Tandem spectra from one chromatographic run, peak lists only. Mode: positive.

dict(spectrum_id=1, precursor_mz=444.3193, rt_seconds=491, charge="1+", mz=[177.108, 332.197, 341.012, 429.086], ab=[420, 170, 892, 999])

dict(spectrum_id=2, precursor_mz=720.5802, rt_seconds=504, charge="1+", mz=[259.158, 397.281, 493.264, 655.691], ab=[999, 401, 583, 403])

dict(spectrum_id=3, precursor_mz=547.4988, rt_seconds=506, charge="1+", mz=[71.083, 77.032, 107.045, 121.058, 149.054, 163.109, 193.117, 298.344, 375.195, 419.346], ab=[44, 135, 999, 60, 169, 67, 53, 62, 41, 89])

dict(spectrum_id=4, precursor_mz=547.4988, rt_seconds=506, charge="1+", mz=[107.046, 149.055, 173.091, 205.118, 298.340, 305.133, 419.346, 475.412, 519.340, 519.471], ab=[150, 461, 129, 43, 115, 132, 999, 296, 93, 79])

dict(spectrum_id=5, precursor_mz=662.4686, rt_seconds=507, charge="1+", mz=[439.201, 495.267, 495.978, 551.330, 607.389], ab=[122, 385, 30, 999, 791])

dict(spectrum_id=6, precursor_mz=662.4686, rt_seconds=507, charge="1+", mz=[495.266, 551.327, 551.827, 560.440, 607.391], ab=[211, 622, 73, 42, 999])

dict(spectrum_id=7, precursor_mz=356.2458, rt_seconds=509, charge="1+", mz=[169.078, 171.100, 241.088, 341.012], ab=[584, 999, 345, 897])

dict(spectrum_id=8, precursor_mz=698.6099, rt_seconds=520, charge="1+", mz=[83.083, 85.097, 89.006, 95.084, 97.100, 104.998, 111.115, 375.292, 429.303, 683.605], ab=[505, 612, 244, 336, 767, 999, 903, 579, 774, 212])

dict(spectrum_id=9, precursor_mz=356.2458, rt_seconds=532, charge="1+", mz=[87.043, 135.080], ab=[740, 999])

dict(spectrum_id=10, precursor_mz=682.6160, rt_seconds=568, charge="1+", mz=[87.032, 115.020, 133.084, 143.015, 161.020, 215.174, 413.310, 433.150, 609.409, 665.476], ab=[143, 147, 99, 198, 88, 67, 999, 49, 80, 47])

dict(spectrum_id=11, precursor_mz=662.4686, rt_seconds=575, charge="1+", mz=[73.066, 89.061, 149.131, 257.189, 439.202, 495.265, 551.330, 603.295, 607.390, 645.464], ab=[87, 170, 218, 163, 225, 878, 585, 68, 999, 82])

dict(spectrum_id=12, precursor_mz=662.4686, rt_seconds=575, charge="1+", mz=[134.085, 488.973, 495.280, 550.336, 551.327, 551.369, 607.325, 607.391], ab=[164, 60, 39, 89, 194, 65, 39, 999])

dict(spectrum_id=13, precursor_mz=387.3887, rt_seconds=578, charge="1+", mz=[91.054, 136.113, 296.331, 306.902], ab=[999, 122, 660, 45])

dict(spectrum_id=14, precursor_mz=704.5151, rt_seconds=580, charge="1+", mz=[89.057, 95.084, 133.082, 195.111, 417.324, 515.181, 687.494, 704.517], ab=[624, 260, 106, 75, 90, 405, 114, 999])

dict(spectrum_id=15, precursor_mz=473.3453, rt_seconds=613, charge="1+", mz=[153.128, 161.094, 203.106, 439.310, 446.943, 473.342], ab=[140, 308, 640, 50, 275, 999])

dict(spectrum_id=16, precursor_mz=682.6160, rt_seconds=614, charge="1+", mz=[73.061, 89.003, 115.021, 143.016, 161.025, 192.109, 250.988, 413.314, 609.395], ab=[65, 452, 441, 999, 441, 187, 103, 50, 72])

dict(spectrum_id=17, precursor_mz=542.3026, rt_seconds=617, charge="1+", mz=[314.338, 327.195, 328.202, 329.193, 371.227, 393.369, 419.339, 525.898], ab=[998, 192, 458, 471, 503, 466, 641, 999])

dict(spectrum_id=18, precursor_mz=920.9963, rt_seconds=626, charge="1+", mz=[97.026, 377.190, 565.959], ab=[821, 999, 799])

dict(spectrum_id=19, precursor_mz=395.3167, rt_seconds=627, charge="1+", mz=[89.060, 133.086, 195.121, 239.151, 239.176, 379.306], ab=[883, 473, 245, 820, 282, 999])

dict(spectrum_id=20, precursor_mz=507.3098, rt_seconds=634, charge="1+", mz=[73.064, 75.046, 135.077, 173.097, 216.246, 233.151, 251.170, 382.233, 481.205, 507.304], ab=[999, 411, 702, 541, 160, 198, 430, 137, 384, 388])

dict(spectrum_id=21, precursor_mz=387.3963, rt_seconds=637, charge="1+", mz=[65.038, 91.054, 296.332], ab=[35, 999, 533])

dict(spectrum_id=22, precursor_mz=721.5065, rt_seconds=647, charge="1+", mz=[193.159, 294.951, 397.273, 662.397, 665.312, 687.406, 721.498], ab=[122, 239, 999, 162, 85, 113, 177])

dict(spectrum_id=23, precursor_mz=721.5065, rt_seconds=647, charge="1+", mz=[60.064, 397.271, 397.800, 471.235, 619.382, 622.211, 622.259, 721.503], ab=[736, 999, 176, 297, 476, 298, 98, 319])

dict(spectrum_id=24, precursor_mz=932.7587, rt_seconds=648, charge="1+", mz=[177.106, 270.314, 271.315], ab=[304, 999, 222])

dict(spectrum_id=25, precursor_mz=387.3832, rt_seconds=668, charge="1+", mz=[65.036, 91.053, 296.331], ab=[72, 999, 702])

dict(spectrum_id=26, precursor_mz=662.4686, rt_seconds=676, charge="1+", mz=[175.110, 350.186, 383.138, 439.205, 495.267, 511.226, 547.330, 551.331, 607.393, 608.941], ab=[86, 64, 38, 113, 706, 92, 96, 764, 999, 42])

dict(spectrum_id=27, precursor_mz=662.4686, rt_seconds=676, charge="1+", mz=[221.135, 495.269, 551.328, 607.393], ab=[78, 75, 274, 999])

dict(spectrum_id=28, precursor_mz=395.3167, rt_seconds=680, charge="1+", mz=[89.058, 133.085, 177.110, 195.118, 239.147, 335.281, 379.301], ab=[999, 951, 103, 73, 891, 46, 312])

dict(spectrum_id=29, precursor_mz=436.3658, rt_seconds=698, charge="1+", mz=[73.063, 133.013, 309.069], ab=[872, 175, 999])

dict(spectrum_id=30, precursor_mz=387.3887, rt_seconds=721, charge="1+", mz=[91.054, 296.330], ab=[999, 856])

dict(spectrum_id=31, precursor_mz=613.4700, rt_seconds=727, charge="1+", mz=[89.057, 183.097, 200.237, 300.291, 309.190, 309.251, 415.236, 579.528, 597.453], ab=[497, 271, 717, 387, 999, 79, 208, 140, 642])

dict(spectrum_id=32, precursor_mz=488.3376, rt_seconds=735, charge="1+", mz=[173.094, 229.080, 233.187], ab=[155, 169, 999])

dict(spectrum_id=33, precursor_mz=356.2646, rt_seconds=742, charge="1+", mz=[71.084, 87.044, 213.086], ab=[138, 999, 303])

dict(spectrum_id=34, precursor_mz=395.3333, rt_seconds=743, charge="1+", mz=[71.083, 73.064, 89.059, 104.043, 133.085, 177.110, 223.095, 239.148], ab=[88, 45, 999, 94, 192, 34, 68, 108])

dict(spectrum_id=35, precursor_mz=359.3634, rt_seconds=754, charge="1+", mz=[91.055, 268.301, 271.194], ab=[999, 571, 32])

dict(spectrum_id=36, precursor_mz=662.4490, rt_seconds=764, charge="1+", mz=[87.042, 100.111, 141.162, 228.088, 339.181, 475.371, 495.268, 551.330, 607.392, 608.997], ab=[60, 32, 75, 47, 146, 136, 570, 582, 999, 36])

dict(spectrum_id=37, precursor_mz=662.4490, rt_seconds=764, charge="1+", mz=[89.061, 105.070, 133.083, 227.083, 301.184, 495.265, 503.300, 523.898, 551.328, 607.389], ab=[39, 32, 75, 156, 103, 153, 106, 83, 440, 999])

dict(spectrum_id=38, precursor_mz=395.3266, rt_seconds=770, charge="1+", mz=[89.058, 133.086, 151.097, 177.124, 239.150, 335.185, 379.306], ab=[73, 514, 121, 45, 999, 57, 185])

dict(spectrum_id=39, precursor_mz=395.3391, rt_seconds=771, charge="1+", mz=[85.098, 89.059, 133.085, 151.095, 177.112, 177.874, 239.148, 378.116, 379.303, 395.339], ab=[105, 555, 666, 234, 281, 57, 999, 299, 976, 193])

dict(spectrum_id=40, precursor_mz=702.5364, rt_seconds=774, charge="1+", mz=[105.000, 143.016, 161.022, 360.279, 413.308, 414.313, 415.315, 685.607, 686.607, 702.538], ab=[121, 108, 74, 81, 171, 127, 313, 999, 115, 233])

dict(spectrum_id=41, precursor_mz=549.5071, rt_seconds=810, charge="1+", mz=[107.049, 108.050, 122.069, 149.053, 164.115, 167.068, 298.912, 299.347, 450.049], ab=[999, 228, 93, 138, 141, 812, 108, 116, 182])

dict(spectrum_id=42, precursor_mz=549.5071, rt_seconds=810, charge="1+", mz=[107.049, 150.064, 167.068, 419.346, 420.355, 447.101, 475.409, 476.416], ab=[999, 121, 205, 161, 806, 53, 135, 150])

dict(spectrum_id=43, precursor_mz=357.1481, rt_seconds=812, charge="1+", mz=[296.297, 357.147], ab=[670, 999])

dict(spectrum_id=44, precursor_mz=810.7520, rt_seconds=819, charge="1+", mz=[260.019, 268.997, 360.366, 361.364, 363.373, 388.392, 389.395, 572.958, 647.139, 655.232], ab=[81, 181, 121, 165, 86, 999, 255, 82, 111, 148])

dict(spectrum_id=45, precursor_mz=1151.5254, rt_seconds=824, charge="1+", mz=[104.991, 268.997, 515.007, 556.997, 639.000, 722.001, 761.013, 843.020, 885.010, 1050.022], ab=[356, 999, 606, 313, 364, 494, 404, 295, 521, 306])

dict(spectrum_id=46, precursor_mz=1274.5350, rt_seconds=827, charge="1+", mz=[515.008, 638.995, 679.010, 763.985, 803.000, 843.012, 844.023, 905.976, 967.011, 1007.024], ab=[552, 477, 999, 229, 271, 247, 294, 257, 539, 429])

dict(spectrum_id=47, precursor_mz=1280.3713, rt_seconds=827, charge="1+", mz=[268.998, 515.009, 597.007, 679.013, 761.010, 843.016, 844.020, 925.028, 1007.035, 1049.997], ab=[999, 563, 913, 306, 628, 459, 290, 507, 604, 369])

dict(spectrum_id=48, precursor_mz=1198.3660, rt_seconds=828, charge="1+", mz=[351.000, 433.004, 515.006, 597.009, 679.016, 761.007, 843.018, 885.008, 925.021, 1007.026], ab=[181, 391, 999, 411, 293, 204, 318, 222, 284, 234])

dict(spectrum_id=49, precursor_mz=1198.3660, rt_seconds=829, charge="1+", mz=[268.998, 515.006, 679.043, 761.011, 803.005, 843.021, 844.021, 1007.029, 1089.026, 1171.042], ab=[306, 431, 334, 309, 229, 999, 279, 324, 362, 352])

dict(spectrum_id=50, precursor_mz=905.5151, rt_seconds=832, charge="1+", mz=[228.983, 268.998, 392.989, 433.005, 434.040, 474.996, 515.007, 556.999, 679.012, 721.000], ab=[339, 999, 391, 530, 213, 263, 447, 386, 237, 225])

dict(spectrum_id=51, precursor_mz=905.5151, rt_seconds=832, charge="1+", mz=[268.997, 351.001, 433.005, 515.009, 556.997, 597.013, 638.998, 679.016, 721.001, 761.013], ab=[740, 468, 578, 999, 819, 508, 482, 767, 610, 428])

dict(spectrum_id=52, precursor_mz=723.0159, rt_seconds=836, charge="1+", mz=[228.984, 268.998, 392.990, 433.036, 476.990, 515.051, 558.956, 597.053, 603.162, 679.042], ab=[594, 286, 999, 360, 476, 377, 370, 374, 348, 416])

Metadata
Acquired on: 6560 Q-TOF LC/MS
Study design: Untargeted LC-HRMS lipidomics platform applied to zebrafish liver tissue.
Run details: run type: pooled QC
Project: Lipidomics of zebrafish liver tissues
Tags: lipidomics
MassIVE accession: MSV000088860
